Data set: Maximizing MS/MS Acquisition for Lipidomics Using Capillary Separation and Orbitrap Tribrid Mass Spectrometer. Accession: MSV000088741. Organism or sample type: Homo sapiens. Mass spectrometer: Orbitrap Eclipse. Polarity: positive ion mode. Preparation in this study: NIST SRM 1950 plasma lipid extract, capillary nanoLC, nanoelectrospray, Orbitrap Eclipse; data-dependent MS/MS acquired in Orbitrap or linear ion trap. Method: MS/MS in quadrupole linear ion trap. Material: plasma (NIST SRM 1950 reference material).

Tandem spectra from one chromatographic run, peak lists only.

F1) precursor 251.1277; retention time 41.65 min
strong (>30%): 58.9450
medium (5-30%): 95.0550 98.9191 120.0370 148.9690 153.0060 191.1450 233.1490
weak (<5%): 69.0180 81.0200 82.9730 109.1410 117.0510 121.1010 122.9321 135.1050 163.0160 174.9630 177.1470 195.1110 205.0101 209.1990

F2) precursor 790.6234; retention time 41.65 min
strong (>30%): 184.0621
medium (5-30%): 86.0150 185.0901 186.0150
weak (<5%): 87.1210 125.1150 151.1100 187.1371 264.3090 433.3101 519.4341 534.7300 557.1581 607.7971 649.6191 731.4380 731.7410 772.3010

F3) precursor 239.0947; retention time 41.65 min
strong (>30%): 57.0060 72.9650 80.9551 88.9711 97.0350 139.1381 222.1010
medium (5-30%): 44.9191 55.0141 83.0820 90.9690 92.0801 99.9700 110.0540 111.1190 124.0190 134.1111 142.0890 166.1771 180.0911 195.1701 198.0331

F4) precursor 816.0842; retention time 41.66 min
strong (>30%): 184.1120
medium (5-30%): 87.0440 185.0231 185.8671 238.2181 298.9361 354.9211 355.3210 356.0410 383.7540 399.7410 417.0050 426.7480 498.9871 504.7320 510.7560 552.9560 554.1630 563.8221 584.7780 619.6310 800.3621

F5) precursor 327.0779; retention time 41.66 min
strong (>30%): 221.1630 224.9910 238.9861
medium (5-30%): 56.9340 69.0100 88.9871 91.0640 99.0051 111.0100 152.9710 154.0281 220.7960 232.9160
weak (<5%): 72.9910 167.1411 226.8190 227.1760 229.1390 230.1930 233.8330 252.1160 311.8031

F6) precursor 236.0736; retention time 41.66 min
strong (>30%): 95.0790 140.9510 180.0050 218.9850
medium (5-30%): 55.9110 57.0160 58.0340 58.9140 77.0671 104.0371 105.0720 133.0290 179.1450
weak (<5%): 73.9840 108.9900 110.0540 123.0981 134.9641 159.1590 171.0330 176.1090 190.2241

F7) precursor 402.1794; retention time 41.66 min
strong (>30%): 99.0820 100.0410 222.0310 225.0560 226.0311 240.1051 296.0870 300.0421
medium (5-30%): 73.0550 91.0420 129.0160 149.0540 166.9841 168.1190 171.0900 185.1450 221.1140 226.9900 228.1060 238.9991 295.1411 314.1640

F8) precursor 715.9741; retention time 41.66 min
strong (>30%): 356.7670 384.7880 399.8670 426.8460 441.7810 468.9091 483.9011 510.9770 514.7800 542.9330 578.9810 606.0081
medium (5-30%): 371.7381 398.9370 400.8400 425.7860 472.6701 479.8451 541.8691 549.8441 564.8200 591.9340

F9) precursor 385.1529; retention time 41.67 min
strong (>30%): 149.0110 222.9940 225.0941 227.0491 241.0710
medium (5-30%): 73.0651 73.9570 90.9840 99.0240 166.9220 169.1000 221.1361 226.0000 238.9710 246.1101 297.0041 298.0350 299.1110 300.9290 315.0030 331.1571 358.9160

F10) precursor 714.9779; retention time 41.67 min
strong (>30%): 355.7130 383.7930 425.7281 440.9200 467.7800 482.8091 509.9540 513.8400 541.9720 577.9250 605.0270
medium (5-30%): 369.3020 398.7061 399.9180 424.8080 439.7261 468.1901 471.7141 494.9850 562.8950 563.8860 591.0040

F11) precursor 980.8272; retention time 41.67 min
strong (>30%): 85.0920 100.1320 196.8630 782.2000
medium (5-30%): 94.8750 164.8951 184.1920 335.1511 355.4350 357.1720 441.7260 495.2891 541.3370 546.8770 569.9490 579.5440 597.4890 601.8080 749.8171 753.0831 855.0070 879.7840

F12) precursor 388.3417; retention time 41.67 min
strong (>30%): 111.1281 128.9581 147.0580
medium (5-30%): 56.9750 71.0691 72.9650 73.8801 89.0720 91.1270 100.9940 133.1271 227.0130 247.0150 257.9471 282.2411 284.9610 328.0280 355.0270 371.1900
weak (<5%): 225.9740 240.0870 370.7560

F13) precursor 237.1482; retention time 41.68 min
strong (>30%): 54.9080 57.0390 58.9530 68.9980 81.0421 83.0390 93.0540 95.1341 97.0011 105.1390 107.0420 109.0590 121.0870 123.0621 135.1591 141.8991 148.9730 161.0600 177.1211 181.0920 219.0540 220.1290

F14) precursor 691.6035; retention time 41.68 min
strong (>30%): 369.3051 370.3690
medium (5-30%): 95.0880 109.1490 135.1091 147.1030 149.1781 161.1250 175.1710 189.1660
weak (<5%): 80.9731 83.0740 121.1230 123.0911 136.1281 148.0731 162.0700 203.2440 233.1730 243.1390 244.2450 259.2840

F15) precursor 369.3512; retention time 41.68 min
strong (>30%): 72.9611 101.0650 111.0601 129.0410 146.9541 284.9750 357.7600
medium (5-30%): 56.9960 71.0520 83.0710 91.0561 149.0060 151.0580 166.9790 268.9261 300.8980 355.1270
weak (<5%): 55.0060 109.1221 162.1340 169.0780 298.8570

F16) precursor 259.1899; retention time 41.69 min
strong (>30%): 95.0210 101.0280 111.0250 121.0361 123.1380 128.9800 133.0780 147.0831 175.0941 189.1770 203.1530 217.0471 241.1850
medium (5-30%): 54.9900 56.9430 69.0320 71.0581 81.0460 83.0481 99.0740 134.9881 199.0221

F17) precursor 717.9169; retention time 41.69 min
strong (>30%): 386.7690 400.7401 401.7350 428.8240 470.8640 485.7531 495.8630 512.9260 516.8850 523.8260 544.8550 580.8540 608.0051
medium (5-30%): 356.7321 358.9131 384.9420 442.8180 443.7610 537.8500 566.1380 566.8170 593.9940

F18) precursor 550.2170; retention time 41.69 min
strong (>30%): 356.7750 384.7470 426.9730 468.8711
medium (5-30%): 222.0790 223.1200 238.9951 241.0240 372.0280 383.7320 511.0660
weak (<5%): 220.9710 224.0900 225.9610 227.1480 239.9210 240.2640 242.0110 295.9870 300.8751 355.8060 510.6930

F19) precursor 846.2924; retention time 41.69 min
strong (>30%): 221.0690 225.0090 239.2090 295.1411 299.0560 547.4610 549.4700 551.5950 573.5670 575.6940
medium (5-30%): 81.1140 83.0100 95.1210 109.0590 148.9600 166.9111 183.9940 245.1130 313.1371 369.3830 601.4830 663.5861

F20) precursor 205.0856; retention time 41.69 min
strong (>30%): 88.1080 145.9750 149.0421 150.0800 159.8400 178.0650 188.1451
medium (5-30%): 42.9591 54.9781 80.8950 84.8831 101.0761 106.0720 122.0340 124.0770 125.0001 132.9190 163.1560 163.9490 164.8730 189.1681 191.2191

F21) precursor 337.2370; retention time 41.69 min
strong (>30%): 56.9460 58.9921 87.0870 95.0700 221.2051 249.1900 277.1371 319.2620
medium (5-30%): 66.9580 71.0190 80.9890 85.0180 97.0570 109.0870 111.0220 123.0910 133.0750 165.0370 175.0690 217.2631 239.1670 263.0830

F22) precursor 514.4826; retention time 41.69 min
strong (>30%): 88.0350 356.6560 384.7971
medium (5-30%): 100.0350 356.2670 357.0750 399.2831 399.8650 426.9940 430.6820
weak (<5%): 70.9410 74.0810 82.9611 357.6731 358.0641 359.6581 370.8630 372.0330 386.6980 398.4010 398.7400 458.2710

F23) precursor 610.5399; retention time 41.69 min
strong (>30%): 354.9590
medium (5-30%): 73.0260 91.0281 135.1030 149.0740 166.8721 238.9310 284.8870 299.1400 311.2501 337.2870 372.9660 401.0670 414.9640 419.0860 469.4430 483.7160 497.4030 514.8640 539.6321 575.5130 592.6420

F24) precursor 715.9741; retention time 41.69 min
strong (>30%): 385.8430 427.8300 469.8330 484.9200 511.9280 579.9150 607.0361
medium (5-30%): 357.7380 384.7540 400.6770 401.7940 426.7410 442.8180 468.8700 511.0300 514.9410 515.8340 522.8740 543.8381 564.9060 565.8610 592.9670

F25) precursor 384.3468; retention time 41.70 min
strong (>30%): 356.7400
medium (5-30%): 56.9961 58.9080 71.0080 102.1320 123.1220 321.3851 327.9050 338.4120 357.4320
weak (<5%): 69.0010 83.1031 85.1040 95.0810 111.1510 121.1320 135.1101 193.2090 197.0611 198.2081 202.0851 299.1111

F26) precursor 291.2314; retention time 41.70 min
strong (>30%): 56.9631 121.1090 196.9890
medium (5-30%): 58.9960 69.0040 84.9870 95.0600 97.0051 105.0220 107.0051 109.0970 133.0921 151.1400 173.0740 175.1290 179.0680 193.0080 203.0011 213.0081 245.2740 249.1230 272.9950

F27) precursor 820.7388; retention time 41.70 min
strong (>30%): 184.0760 521.5260 523.4930 547.4930 549.5660 575.5861
medium (5-30%): 81.0340 86.0141 94.9141 96.9930 109.1340 123.1080 135.1150 137.1740 211.1570 265.2740 313.1860 551.5410 561.4980 577.6360 603.5591
weak (<5%): 535.5701

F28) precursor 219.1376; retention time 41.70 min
strong (>30%): 100.0991
medium (5-30%): 54.9310 56.0010 83.0861 83.9990 101.0380 111.0770 112.0120 129.1310 154.9930 156.0361 173.9740
weak (<5%): 69.0211 101.9380 104.9911 130.0290 133.9910 147.0730 160.0810 173.1301 200.0820 203.1111

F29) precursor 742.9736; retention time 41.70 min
strong (>30%): 184.0250 453.9060 468.6970 495.8810 510.8911 537.9531 619.9350
medium (5-30%): 369.4550 383.8321 411.9490 425.7730 426.9310 427.4520 440.8481 452.8820 495.5600 509.9080 511.6701 525.0620 561.0220 577.8201 700.9460

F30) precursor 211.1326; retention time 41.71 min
strong (>30%): 54.9560 56.9330 67.0411 69.0571 81.0830 83.0571 85.1160 91.1040 95.0810 104.9740 108.9920 123.0890 149.0590 155.0240 193.0790
medium (5-30%): 71.0041 107.1011 111.0001 141.0570 147.1430 151.0170 183.0131
